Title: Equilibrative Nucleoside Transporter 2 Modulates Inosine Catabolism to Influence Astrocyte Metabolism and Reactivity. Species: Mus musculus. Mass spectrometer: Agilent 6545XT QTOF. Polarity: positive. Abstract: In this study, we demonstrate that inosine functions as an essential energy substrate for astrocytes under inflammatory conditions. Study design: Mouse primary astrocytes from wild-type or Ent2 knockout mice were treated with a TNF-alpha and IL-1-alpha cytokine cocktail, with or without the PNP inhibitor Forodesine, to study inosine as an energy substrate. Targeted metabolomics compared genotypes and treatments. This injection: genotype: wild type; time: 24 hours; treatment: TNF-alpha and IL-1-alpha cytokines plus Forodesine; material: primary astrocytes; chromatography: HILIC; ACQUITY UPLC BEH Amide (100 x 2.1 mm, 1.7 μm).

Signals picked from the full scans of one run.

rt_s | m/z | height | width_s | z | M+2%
727 | 225.131 | 3.2e2 | 7 | - | -
727 | 429.238 | 2.5e2 | 5 | - | -
728 | 200.095 | 3.2e2 | 7 | - | -
728 | 111.044 | 2.7e2 | 6 | - | -
729 | 122.096 | 4.5e2 | 23 | - | -
730 | 124.086 | 3.5e2 | 3 | - | -
730 | 157.086 | 3.0e2 | 2 | - | -
730 | 393.286 | 3.1e2 | 13 | - | -
730 | 78.984 | 2.7e2 | 3 | - | -
730 | 108.080 | 2.6e2 | 5 | - | -
731 | 108.044 | 4.6e2 | 106 | - | -
732 | 141.090 | 3.8e2 | 11 | - | -
732 | 79.054 | 3.3e2 | 4 | - | -
734 | 250.986 | 5.1e2 | 115 | - | -
734 | 142.122 | 3.3e2 | 5 | - | -
734 | 203.222 | 3.2e2 | 6 | - | -
734 | 83.050 | 3.1e2 | 5 | - | -
735 | 183.101 | 5.5e2 | 127 | - | -
735 | 110.096 | 3.6e2 | 12 | - | -
736 | 123.116 | 3.0e2 | 3 | - | -
737 | 463.317 | 3.2e2 | 7 | - | -
737 | 147.169 | 3.1e2 | 5 | - | -
738 | 345.129 | 2.7e2 | 3 | - | -
739 | 117.110 | 3.7e2 | 7 | - | -
740 | 152.070 | 3.0e2 | 3 | - | -
740 | 96.080 | 2.9e2 | 4 | - | -
741 | 153.138 | 3.9e2 | 56 | - | -
741 | 619.180 | 3.2e2 | 15 | - | -
741 | 155.107 | 3.0e2 | 3 | - | -
741 | 139.094 | 2.8e2 | 3 | - | -
741 | 449.358 | 4.2e2 | 41 | - | -
741 | 142.122 | 3.9e2 | 14 | - | -
742 | 139.050 | 6.2e2 | 117 | - | -
742 | 157.169 | 3.5e2 | 3 | - | -
743 | 329.156 | 3.4e2 | 28 | - | -
743 | 111.044 | 3.4e2 | 37 | - | -
744 | 157.086 | 3.1e2 | 8 | - | -
744 | 429.240 | 2.7e2 | 5 | - | -
744 | 393.285 | 3.1e2 | 7 | - | -
745 | 132.076 | 4.0e2 | 18 | - | -
